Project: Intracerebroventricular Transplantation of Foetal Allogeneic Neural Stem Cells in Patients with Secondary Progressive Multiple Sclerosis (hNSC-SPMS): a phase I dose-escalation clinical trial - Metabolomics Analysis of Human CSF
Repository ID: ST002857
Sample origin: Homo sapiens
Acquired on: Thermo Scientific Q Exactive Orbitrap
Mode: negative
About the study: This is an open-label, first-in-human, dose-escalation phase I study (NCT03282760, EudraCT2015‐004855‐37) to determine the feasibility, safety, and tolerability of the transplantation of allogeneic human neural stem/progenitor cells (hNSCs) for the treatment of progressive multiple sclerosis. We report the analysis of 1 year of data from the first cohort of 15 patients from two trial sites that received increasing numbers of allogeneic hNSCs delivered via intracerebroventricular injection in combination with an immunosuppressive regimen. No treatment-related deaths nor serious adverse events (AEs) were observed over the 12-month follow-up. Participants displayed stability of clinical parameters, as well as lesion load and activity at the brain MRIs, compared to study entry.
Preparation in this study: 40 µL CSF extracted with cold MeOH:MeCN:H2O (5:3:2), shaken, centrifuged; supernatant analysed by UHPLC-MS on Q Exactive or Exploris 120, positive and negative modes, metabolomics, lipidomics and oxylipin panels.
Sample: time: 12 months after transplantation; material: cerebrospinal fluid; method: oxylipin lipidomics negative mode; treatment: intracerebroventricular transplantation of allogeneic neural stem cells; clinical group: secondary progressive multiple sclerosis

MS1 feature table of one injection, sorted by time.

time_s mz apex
133 363.9531 2.4e4
133 224.0122 4.4e4
134 213.1130 5.4e4
134 138.0186 6.1e4
134 299.1503 3.5e4
135 539.2503 7.2e4
135 214.1446 6.5e4
135 169.0399 4.8e4
135 257.1034 4.8e4
135 187.0970 2.3e5
135 459.9991 9.8e4
135 226.0620 9.2e4
135 330.9263 8.6e4
135 495.2240 7.7e4
135 291.0163 7.0e4
135 199.0972 6.9e4
135 209.0789 4.5e4
135 239.0907 3.2e4
135 269.1398 2.5e4
135 283.1191 2.4e4
135 127.0754 2.3e4
135 339.9561 3.2e5
135 535.9970 3.1e5
135 277.0158 2.7e5
135 331.9244 2.1e5
135 365.9040 2.1e5
135 242.0378 2.1e5
135 287.0448 1.8e5
135 340.9644 1.8e5
135 226.0066 1.7e5
135 243.0358 1.6e5
135 485.9779 1.2e5
135 279.0129 1.1e5
135 227.0043 1.1e5
135 311.0030 9.9e4
135 343.9620 7.1e4
135 330.9352 6.5e4
135 296.9590 6.1e4
135 240.0638 5.8e4
135 294.9585 5.7e4
135 331.0711 5.0e4
135 309.0142 4.8e4
135 331.0092 4.6e4
135 383.9828 4.5e4
135 507.9595 4.3e4
135 183.1021 4.3e4
135 167.0194 4.0e4
135 273.1352 4.0e4
135 285.0036 3.9e4
135 327.9319 3.8e4
135 153.0912 3.6e4
135 369.8981 3.6e4
135 297.9565 3.5e4
135 278.0149 3.3e4
135 231.9675 3.3e4
135 389.9389 3.3e4
135 298.9544 3.2e4
135 332.9333 3.0e4
135 735.4392 3.0e4
135 324.9917 3.0e4
135 375.9330 2.8e4
135 332.9236 2.5e4
135 333.9335 2.5e4
135 385.9796 2.5e4
135 756.0740 2.5e4
135 104.9267 2.4e4
136 213.0321 4.7e4
136 125.0961 3.3e4
136 335.9610 3.2e4
136 154.9953 2.7e4
136 384.9918 2.5e4
136 779.4665 2.3e4
136 222.6790 5.3e4
136 375.1665 4.3e4
136 171.0193 3.4e4
136 329.1611 3.0e4
136 172.1053 2.5e4
136 313.1198 2.3e5
136 223.3760 7.7e4
136 512.2041 4.8e4
136 234.9114 2.4e4
137 213.0221 3.7e4
137 222.6839 3.3e4
137 134.0601 3.0e4
137 245.1396 4.0e4
138 525.2708 2.9e4
138 171.1019 2.5e5
138 556.0567 3.1e4
138 313.1662 2.5e4
139 259.0828 4.7e4
139 171.9461 2.6e4
139 283.1555 2.6e4
139 145.0861 7.2e4
139 150.9878 6.9e4
139 404.0418 4.2e4
139 341.0649 4.1e4
139 323.0544 3.5e4
139 397.9889 3.0e4
139 487.1833 2.4e4
140 297.0753 3.1e5
140 385.9637 1.8e5
140 361.0236 1.7e5
140 406.0212 1.6e5
140 301.0061 1.2e5
140 506.0372 9.0e4
140 395.9922 7.9e4
140 351.1306 7.2e4
140 350.9947 6.7e4
140 405.1921 6.2e4
140 364.0217 5.9e4
140 576.1160 5.7e4
140 303.1455 4.1e4
140 612.0932 4.0e4
140 329.1761 4.0e4
140 423.9371 4.0e4
140 377.0676 3.1e4
140 243.0878 3.1e4
140 480.0586 2.9e4
140 329.0736 2.8e4
140 474.0085 2.8e4
140 389.9571 2.4e4
140 282.9951 2.3e4
140 300.0258 8.9e4
140 301.0236 6.3e4
140 421.9403 4.3e4
140 353.0141 3.8e4
140 305.0885 3.2e4
140 429.0110 2.7e4
140 207.9308 8.3e4
141 257.1397 6.6e4
142 219.8454 2.3e4
142 407.2080 1.6e5
142 162.0553 3.9e4
142 331.1919 3.2e4
142 303.9890 1.6e5
142 225.9154 4.5e4
142 429.1772 2.2e4
143 226.9972 4.0e4
143 199.0219 2.8e4
144 369.1745 4.7e4
144 385.1694 4.0e4
144 465.2132 3.1e4
144 411.1583 2.1e5
144 267.9291 4.1e4
144 428.0929 4.1e4
144 127.0388 3.8e4
144 207.1136 2.2e4
145 242.9435 5.9e4
145 413.2006 4.6e4
145 233.9466 4.0e4
145 500.0906 3.5e4
145 743.1405 2.6e4
145 375.9329 3.1e5
145 340.9640 2.3e5
145 385.9619 2.1e5
145 235.9444 1.2e5
145 331.0090 1.1e5
145 329.9273 9.1e4
145 223.3755 6.9e4
145 239.9031 6.3e4
145 593.1230 5.7e4
145 357.9668 5.3e4
145 240.0640 4.2e4
145 332.9326 3.9e4
145 756.0746 3.7e4
145 507.9600 3.7e4
145 425.9153 3.0e4
145 189.9563 2.8e4
145 331.9244 2.6e4
145 329.0133 2.2e4
145 304.9923 2.2e4
145 435.9441 2.2e4
145 242.0378 2.2e5
145 226.0065 2.1e5
145 243.0358 1.7e5
145 291.0162 1.6e5
145 357.0080 1.6e5
145 227.0043 1.5e5
145 277.0159 1.5e5
145 330.9355 1.1e5
145 485.9779 1.0e5
145 383.9826 8.4e4
145 287.0449 7.8e4
145 222.6794 7.6e4
145 369.8977 7.5e4
145 343.9621 7.3e4
145 279.0130 6.3e4
145 309.0142 6.0e4
145 459.9993 5.5e4
145 331.0712 4.6e4
145 551.1484 4.4e4
145 283.0864 4.1e4
145 255.1967 4.0e4
145 339.9561 4.0e4
145 408.9518 3.7e4
145 257.1760 3.3e4
145 333.9330 3.2e4
145 236.9121 2.8e4
145 419.9591 2.8e4
145 363.9088 2.7e4
